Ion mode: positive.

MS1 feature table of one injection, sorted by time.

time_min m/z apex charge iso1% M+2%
4.98 139.991 9.1e0 - - -
4.98 111.520 4.1e0 - - -
4.98 101.009 3.0e0 - - -
4.99 110.022 1.5e1 - - -
4.99 114.970 6.1e0 - - -
5.00 112.017 2.2e1 - - -
5.01 671.208 2.4e1 - - -
5.01 672.162 8.6e0 - - -
5.01 139.022 9.1e0 - - -
5.03 493.140 1.5e1 - - -
5.03 112.961 1.1e1 - - -
5.05 331.093 1.6e1 - - -
5.06 186.963 3.4e1 - - -
5.06 1612.861 2.0e0 - - -
5.07 115.966 1.3e1 - - -
5.07 149.043 3.0e0 - - -
5.08 509.130 1.8e1 - - -
5.08 145.932 1.2e1 - - -
5.11 163.060 4.1e0 - - -
5.12 111.518 5.1e0 - - -
5.12 102.088 4.8e0 - - -
5.12 127.964 4.1e0 - - -
5.12 100.013 4.1e0 - - -
5.12 158.005 1.5e1 - - -
5.12 112.956 1.0e1 - - -
5.13 130.018 8.2e0 - - -
5.13 729.274 3.0e0 - - -
5.13 656.168 3.0e0 - - -
5.14 100.511 1.2e1 - - -
5.14 131.968 1.0e1 - - -
5.15 116.979 4.1e0 - - -
5.16 117.969 4.4e0 - - -
5.18 141.963 3.4e1 - - -
5.18 117.933 6.1e0 - - -
5.19 487.170 2.0e0 - - -
5.20 315.227 6.1e0 - - -
5.21 126.968 4.1e0 - - -
5.21 358.140 4.1e0 - - -
5.21 176.973 4.1e0 - - -
5.21 138.969 3.0e0 - - -
5.21 274.864 2.0e0 - - -
5.23 139.023 5.1e0 - - -
5.23 100.510 1.2e1 - - -
5.23 105.035 1.2e1 - - -
5.24 112.016 1.6e1 - - -
5.24 143.968 8.1e0 - - -
5.26 891.191 1.8e1 - - -
5.27 169.985 1.4e1 - - -
5.29 546.064 1.4e1 - - -
5.29 331.086 3.6e1 - - -
5.29 757.203 2.1e1 - - -
5.29 631.104 1.0e1 - - -
5.30 1041.185 1.4e1 - - -
5.30 469.044 1.2e1 - - -
5.31 464.128 2.5e1 - - -
5.31 509.136 1.1e1 - - -
5.32 214.186 2.8e1 - - -
5.34 111.983 1.8e1 - - -
5.34 112.960 1.0e1 - - -
5.34 158.010 1.3e1 - - -
5.35 115.966 1.0e1 - - -
5.36 208.945 6.1e0 - - -
5.36 145.932 6.1e0 - - -
5.36 100.012 4.1e0 - - -
5.39 463.134 1.5e1 - - -
5.39 156.972 1.0e1 - - -
5.40 144.992 3.0e0 - - -
5.40 185.110 6.1e0 - - -
5.40 1205.017 2.0e0 - - -
5.41 112.018 2.2e1 - - -
5.41 159.967 1.2e1 - - -
5.41 124.953 3.0e0 - - -
5.42 114.977 1.1e1 - - -
5.42 182.989 1.1e1 - - -
5.42 177.064 4.1e0 - - -
5.42 741.223 3.0e0 - - -
5.43 115.971 1.5e1 - - -
5.45 127.966 5.1e0 - - -
5.45 142.957 5.1e0 - - -
5.45 184.998 5.1e0 - - -
5.45 660.198 1.0e1 - - -
5.46 101.506 3.0e0 - - -
5.47 111.988 1.9e1 - - -
5.48 171.996 1.6e1 - - -
5.48 110.021 1.3e1 - - -
5.48 159.972 1.2e1 - - -
5.48 111.517 9.1e0 - - -
5.49 175.154 1.5e1 - - -
5.50 833.264 1.8e1 - - -
5.50 771.232 1.4e1 - - -
5.50 653.238 2.0e0 - - -
5.51 156.978 1.4e1 - - -
5.51 110.516 4.1e0 - - -
5.53 112.020 2.2e1 - - -
5.53 177.065 1.3e1 - - -
5.53 715.196 1.0e1 - - -
5.53 114.973 9.1e0 - - -
5.53 149.956 7.1e0 - - -
5.53 102.035 4.5e0 - - -
5.55 112.956 1.1e1 - - -
5.55 396.065 4.1e0 - - -
5.55 958.343 3.0e0 - - -
5.56 711.198 7.1e0 - - -
5.56 102.512 3.0e0 - - -
5.56 504.049 2.0e0 - - -
5.56 169.988 1.3e1 - - -
5.57 117.980 4.1e0 - - -
5.59 117.938 9.1e0 - - -
5.59 149.024 4.1e0 - - -
5.60 142.985 3.0e0 - - -
5.61 130.009 8.1e0 - - -
5.61 127.968 7.1e0 - - -
5.61 660.216 2.0e1 - - -
5.61 145.937 1.6e1 - - -
5.61 182.984 1.1e1 - - -
5.61 147.969 6.1e0 - - -
5.61 142.966 6.1e0 - - -
5.62 275.901 5.1e0 - - -
5.62 138.991 3.0e0 - - -
5.62 101.013 3.0e0 - - -
5.63 145.933 1.1e1 - - -
5.63 468.232 8.7e0 - - -
5.64 139.990 1.0e1 - - -
5.64 111.524 8.1e0 - - -
5.65 158.007 2.0e1 - - -
5.65 126.957 8.1e0 - - -
5.66 111.519 9.1e0 - - -
5.66 129.949 5.0e0 - - -
5.67 116.979 2.0e0 - - -
5.68 590.182 2.0e0 - - -
5.69 112.016 2.2e1 - - -
5.69 741.223 4.1e0 - - -
5.71 112.978 8.1e0 - - -
5.72 519.241 3.0e0 - - -
5.72 100.509 1.3e1 - - -
5.72 117.935 6.1e0 - - -
5.72 143.043 4.2e0 - - -
5.72 719.289 3.0e0 - - -
5.74 186.964 3.4e1 - - -
5.74 171.152 3.0e0 - - -
5.75 112.020 2.1e1 - - -
5.76 330.079 1.8e1 - - -
5.76 111.989 1.6e1 - - -
5.76 130.014 7.1e0 - - -
5.76 142.993 4.0e0 - - -
5.77 331.090 2.2e1 - - -
5.78 331.082 2.7e1 - - -
5.78 426.034 4.1e0 - - -
5.79 171.994 2.2e1 - - -
5.79 330.083 8.1e0 - - -
5.79 139.997 8.0e0 - - -
5.79 666.250 7.1e0 - - -
5.79 139.032 4.1e0 - - -
5.81 126.961 5.1e0 - - -
5.82 156.974 1.2e1 - - -
5.82 110.526 3.0e0 - - -
5.85 102.092 6.1e0 - - -
5.86 169.980 1.4e1 - - -
5.87 102.019 9.6e0 - - -
5.87 116.981 5.1e0 - - -
5.89 114.973 1.1e1 - - -
5.89 139.040 2.7e1 - - -
5.90 139.990 1.6e1 - - -
5.92 156.972 9.9e0 - - -
5.93 154.998 1.6e1 - - -
5.94 182.992 1.2e1 - - -
5.94 102.032 7.2e0 - - -
5.94 111.988 2.0e1 - - -
5.94 112.017 1.9e1 - - -
5.94 171.998 1.2e1 - - -
5.95 100.514 9.1e0 - - -
5.96 112.522 5.1e0 - - -
5.97 145.933 1.6e1 - - -
6.00 111.983 2.1e1 - - -
6.00 115.968 1.5e1 - - -
6.00 130.014 6.1e0 - - -
6.00 184.989 1.4e1 - - -
6.03 1293.945 3.0e0 - - -
6.05 139.985 1.2e1 - - -
6.05 700.197 1.1e1 - - -
6.05 110.523 3.0e0 - - -
6.05 171.994 1.2e1 - - -
6.05 111.522 9.1e0 - - -
6.06 112.016 2.3e1 - - -
6.06 114.972 9.3e0 - - -
6.06 102.507 2.0e0 - - -
6.08 112.962 1.3e1 - - -
6.08 100.516 9.1e0 - - -
6.08 208.944 5.1e0 - - -
6.08 102.132 4.4e0 - - -
6.08 176.979 4.1e0 - - -
6.09 102.094 7.1e0 - - -
6.09 557.169 5.1e0 - - -
6.11 125.966 4.1e0 - - -
6.11 927.178 2.0e0 - - -
6.12 143.045 8.1e0 - - -
6.13 108.024 3.0e0 - - -
6.13 178.993 2.0e0 - - -
6.14 690.233 2.7e1 - - -
6.14 158.003 1.6e1 - - -
